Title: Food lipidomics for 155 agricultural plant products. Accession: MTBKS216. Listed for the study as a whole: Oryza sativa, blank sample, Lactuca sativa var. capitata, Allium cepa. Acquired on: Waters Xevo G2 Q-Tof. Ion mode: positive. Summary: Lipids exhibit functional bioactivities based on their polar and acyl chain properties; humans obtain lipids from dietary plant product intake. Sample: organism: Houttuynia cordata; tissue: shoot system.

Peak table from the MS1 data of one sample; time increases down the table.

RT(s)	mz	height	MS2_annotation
221	351.326	1.0e4
221	766.544	4.0e3
223	956.631	7.9e4
223	551.424	4.6e4
223	852.560	2.4e4
227	792.560	2.7e6
227	614.485	1.5e5
227	775.535	3.5e4
227	696.539	3.4e4
227	335.257	3.2e4
227	833.587	2.3e4
227	757.528	1.6e4
227	716.558	9.6e3
227	337.271	7.7e3
227	984.651	3.2e3
229	780.552	5.2e5	PC 36:5, C44H78NO8P [M+H]+
229	764.542	5.1e4
229	575.502	3.8e4
229	783.563	1.4e4
229	748.520	1.1e4
229	742.541	6.7e3
229	1528.075	5.3e3
232	932.629	6.9e5
232	337.309	1.0e4
232	754.541	1.0e4
232	550.489	8.1e3
234	768.558	4.0e4
234	806.567	1.9e4
234	365.340	1.6e4
234	698.555	1.5e4
234	590.482	2.6e3
234	545.456	2.6e3
236	958.646	4.2e4
236	837.548	8.2e3
236	412.414	3.9e3
236	395.388	3.7e3
238	756.552	1.0e6	C42H78NO8P [M+H]+
238	714.506	2.1e5	PE 34:3, C39H72NO8P [M+H]+
238	794.576	2.1e5
238	551.503	4.3e4
238	1470.059	2.2e4
238	723.517	1.8e4
238	1472.068	8.6e3
238	1492.060	7.0e3
238	1514.110	4.9e3
240	361.309	1.4e5
240	612.519	1.1e5
240	379.320	2.7e4
240	1496.074	1.2e4
240	1505.084	1.1e4
240	363.321	1.0e4
240	1539.126	7.6e3
240	744.552	5.2e3
240	1564.136	4.8e3
240	745.554	4.5e3
242	782.568	6.8e5
242	766.557	6.7e4
242	741.526	5.0e4
242	750.533	1.8e4
242	521.456	1.4e4
242	947.647	7.3e3
242	653.545	5.1e3
242	1524.090	2.7e3
242	694.546	2.6e3
245	559.472	6.4e4
245	935.648	2.8e4
245	635.536	9.9e3
247	840.622	2.9e3
249	770.573	2.3e5
249	808.581	2.0e4
251	758.565	7.2e5
251	626.533	3.5e4
251	1516.129	6.1e3
253	535.469	5.0e5
253	716.518	2.4e5	PE 34:2, C39H74NO8P [M+H]+
253	337.309	1.8e5
253	796.588	1.2e5
253	960.656	9.9e4
253	591.496	8.0e4
253	375.325	2.2e4
253	573.485	1.7e4
253	617.513	1.6e4
253	207.174	6.3e3
253	517.459	4.4e3
253	594.533	3.3e3
253	919.556	3.1e3
253	599.503	2.8e3
255	570.507	7.5e3
255	1500.100	6.0e3
257	784.579	5.0e5
257	742.534	7.5e4	PE 36:3, C41H76NO8P [M+H]+
257	746.565	1.0e4
257	1543.144	4.1e3
257	1526.106	4.0e3
260	630.504	3.9e4	C39H64O5 [M+NH4]+
260	936.655	3.6e4
260	682.593	2.9e3
262	640.547	1.1e5
262	430.378	1.0e5
262	431.383	4.8e4
262	429.371	4.7e4
262	389.340	4.4e4
262	363.324	2.4e4
262	563.464	2.2e4
262	533.455	1.5e4
262	784.460	2.6e3
264	549.484	1.2e5
264	810.596	3.9e4
264	772.583	3.9e4
264	351.324	3.2e4
264	541.459	2.0e4
264	734.566	1.2e4
264	768.553	1.1e4
264	730.537	5.4e3
264	199.170	3.8e3
264	381.333	3.0e3
266	605.510	1.5e5
266	587.499	3.4e4
266	963.677	8.4e3
266	664.571	5.7e3
266	569.432	3.4e3
268	907.516	4.2e5
268	718.534	5.2e4	PE 34:1, C39H76NO8P [M+H]+
270	760.580	2.7e5	PC 34:1, C42H82NO8P [M+H]+
270	906.515	5.7e3
272	654.564	2.0e4
272	515.443	1.4e4
272	469.438	3.7e3
275	798.602	4.0e4
275	632.522	3.4e4	DG 36:5, C39H66O5 [M+NH4]+
275	803.562	3.2e3
277	563.500	3.7e5
277	786.596	1.8e5	C44H85NO8P+
277	365.340	7.8e4
277	619.526	3.8e4
277	337.309	3.4e4
277	744.550	3.2e4
277	621.548	1.3e4
277	988.686	8.5e3
277	622.561	8.3e3
277	601.515	8.1e3
277	363.320	3.7e3
277	545.488	2.8e3
279	770.563	1.2e4
279	598.539	7.1e3
279	407.352	3.8e3
279	650.575	2.6e3
281	559.470	1.7e5	C36H63O4+
281	541.459	9.3e4
281	389.306	2.4e4
281	774.600	1.9e4
281	617.522	1.1e4
281	618.536	8.3e3
281	604.529	3.8e3
281	403.357	3.7e3
283	907.520	1.1e4
283	417.371	6.5e3
283	842.588	4.8e3
283	909.525	4.1e3
285	668.577	2.3e4
287	608.522	1.6e5
287	591.496	3.5e4
287	391.356	7.2e3
287	561.486	6.5e3
287	313.274	6.1e3
287	570.495	5.6e3
287	199.170	3.1e3
287	622.540	3.0e3
287	421.403	2.6e3
289	577.516	6.0e4
289	816.651	3.8e4
289	800.616	7.6e3
289	691.594	5.4e3
289	654.595	5.3e3
292	634.542	5.4e4
292	812.615	3.6e4	PC 38:3, C46H86NO8P [M+H]+
292	633.546	2.4e4
292	617.513	5.4e3
294	573.487	5.2e4
294	555.477	2.8e4
294	632.554	3.9e3
294	747.574	3.0e3
294	390.342	2.5e3
296	417.372	7.7e3
298	788.616	6.8e4	PC 36:1, C44H86NO8P [M+H]+
298	798.644	7.4e3
298	887.571	6.9e3
298	711.594	4.6e3
298	844.609	3.7e3
300	533.455	3.3e3
300	662.545	3.0e3
300	682.602	2.8e3
301	591.533	1.1e5
301	365.342	1.5e4
301	650.598	4.5e3
301	543.478	4.2e3
301	583.508	3.6e3
303	663.453	4.3e4	Tris(2,4-di-tert-butylphenyl)phosphate, C42H63O4P [M+H]+
303	830.673	1.2e4
303	393.372	1.2e4
303	676.599	5.0e3
305	903.562	7.1e3
305	575.501	6.0e3
305	772.583	5.5e3
305	417.341	3.6e3
307	587.502	9.3e4
307	569.492	4.4e4
307	646.568	8.1e3
307	645.556	7.6e3
307	417.335	7.1e3
307	618.545	2.5e3
309	885.550	3.1e5
309	636.554	2.5e4	C39H74NO5+
309	814.630	1.7e4	PC 38:2, C46H88NO8P [M+H]+
309	870.619	6.3e3
309	810.685	2.9e3
311	725.600	4.1e3
311	489.466	2.7e3
311	858.620	2.5e3
315	893.541	6.1e5
315	892.533	3.6e4
315	570.440	5.5e3
316	844.686	7.2e4	C48H93NO10 [M+H]+
316	605.549	1.1e4
316	798.602	8.5e3
316	908.529	3.7e3
316	907.520	3.6e3
316	1365.970	3.5e3
316	951.591	2.6e3
319	473.434	5.1e4
319	517.461	3.3e4
319	669.582	7.9e3
319	455.425	6.5e3
319	871.578	3.6e3
319	662.573	3.3e3
319	519.471	3.1e3
321	601.519	1.5e4
321	583.509	7.1e3
323	757.632	2.1e5
323	739.621	1.9e5
323	815.682	2.6e4
323	816.695	2.2e4
323	802.688	5.4e3
323	890.740	3.9e3
323	779.613	3.7e3
323	904.761	2.7e3
325	612.554	2.7e4	DG 34:1, C37H70O5 [M+NH4]+
325	587.499	3.4e3
325	536.432	3.4e3
327	558.487	4.5e4
327	541.461	3.7e4
327	826.675	2.5e4
327	552.431	1.2e4
327	535.429	1.0e4
327	784.660	5.8e3
327	872.637	4.5e3
327	810.673	3.5e3
327	788.627	2.7e3
329	575.464	3.1e3
329	393.373	2.7e3
331	619.564	6.4e4
331	421.404	1.2e4
331	858.704	1.2e4	C49H95NO10 [M+H]+
331	491.445	1.1e4
331	812.618	7.8e3
331	840.663	6.2e3
331	639.574	5.2e3
331	704.631	2.7e3
334	800.614	1.4e4
334	893.542	1.4e4
334	531.476	6.9e3
334	487.451	6.4e3
336	771.647	7.5e4
336	753.637	6.3e4
336	533.456	5.5e4
336	615.534	2.3e4
336	829.701	1.1e4
336	597.521	8.8e3
338	817.678	4.8e3
338	567.476	4.7e3
340	854.686	8.0e4	C53H92NO7+
340	803.676	1.1e4
340	578.514	2.7e3
340	862.737	2.6e3
342	725.642	2.2e4
342	572.505	1.5e4
342	555.475	8.3e3
342	915.565	6.9e3
342	802.704	6.3e3
342	762.679	3.4e3
342	679.599	2.9e3
342	711.622	2.6e3
344	715.622	3.9e4
344	361.309	2.3e4
344	543.476	1.8e4
344	571.506	1.1e4
344	633.578	1.0e4
344	389.340	9.5e3
344	760.677	9.3e3
344	773.669	8.2e3
344	774.683	6.1e3
347	697.611	9.8e4
347	872.720	2.1e4	C50H97NO10 [M+H]+
347	843.711	1.8e4
347	826.629	1.3e4
347	629.545	3.6e3
349	785.663	1.5e5
349	767.653	1.1e5
349	545.492	2.1e4
349	337.309	1.5e4
349	869.557	1.3e4
349	673.611	1.2e4
349	887.568	1.1e4
349	814.632	9.4e3
349	842.680	8.9e3
349	831.721	3.6e3
349	807.649	3.2e3
349	918.772	3.1e3
351	501.465	1.7e4
351	1052.776	7.4e3
351	959.627	7.4e3
353	684.643	2.9e3
355	640.584	5.2e3
355	761.670	2.9e3
357	586.519	3.2e4
357	569.493	2.1e4
357	666.637	2.1e4
357	648.599	1.7e4
357	854.706	1.2e4
357	798.641	6.7e3
357	730.639	5.3e3
357	557.491	3.9e3
359	857.706	4.7e4
359	711.624	3.5e4
359	729.638	1.4e4
359	802.692	3.6e3
359	375.329	2.8e3
361	799.677	4.0e4
361	747.605	3.7e4
361	782.655	3.7e4
361	828.646	2.6e4	PE 42:2, C47H90NO8P [M+H]+
361	781.669	2.6e4
361	783.649	1.9e4
361	818.685	1.6e4
361	784.652	7.7e3
361	830.671	6.8e3
361	765.626	4.6e3
361	764.633	4.1e3
363	519.478	1.8e4
365	871.570	2.1e6
365	561.487	5.7e4
365	872.915	2.3e4
365	873.899	7.7e3
365	870.570	5.1e3
367	872.667	1.9e4
367	1236.952	3.3e3
368	871.722	8.8e3
368	668.652	4.6e3
368	754.684	2.9e3
372	832.700	1.1e5	Sitoindoside I, C51H90O7 [M+NH4]+
372	725.641	8.8e4
372	743.653	2.9e4
372	782.644	2.5e4
372	767.654	1.7e4
372	397.383	1.3e4
372	389.341	8.8e3
372	571.506	8.1e3
372	680.652	6.7e3
372	600.536	6.2e3
372	569.433	5.1e3
372	760.670	2.9e3
374	813.697	4.5e4
374	768.664	1.4e4
374	337.310	5.1e3
376	858.719	5.4e4	C53H96NO7+
376	670.582	5.5e3
376	771.670	4.5e3
376	365.342	4.2e3
378	711.630	1.3e4
378	1212.955	1.1e4
378	541.461	7.4e3
378	842.668	6.7e3
378	742.640	5.3e3
378	721.611	4.5e3
378	789.691	3.0e3
381	575.505	1.2e4
381	1238.971	1.0e4
381	573.523	6.1e3
381	830.667	5.2e3
381	554.442	4.6e3
381	722.618	3.7e3
381	1240.979	3.1e3
383	697.613	4.3e4
383	714.638	1.8e4
383	543.477	8.7e3
383	716.650	2.9e3
383	529.497	2.6e3
385	553.441	1.3e4
385	827.710	1.1e4
385	675.628	8.0e3
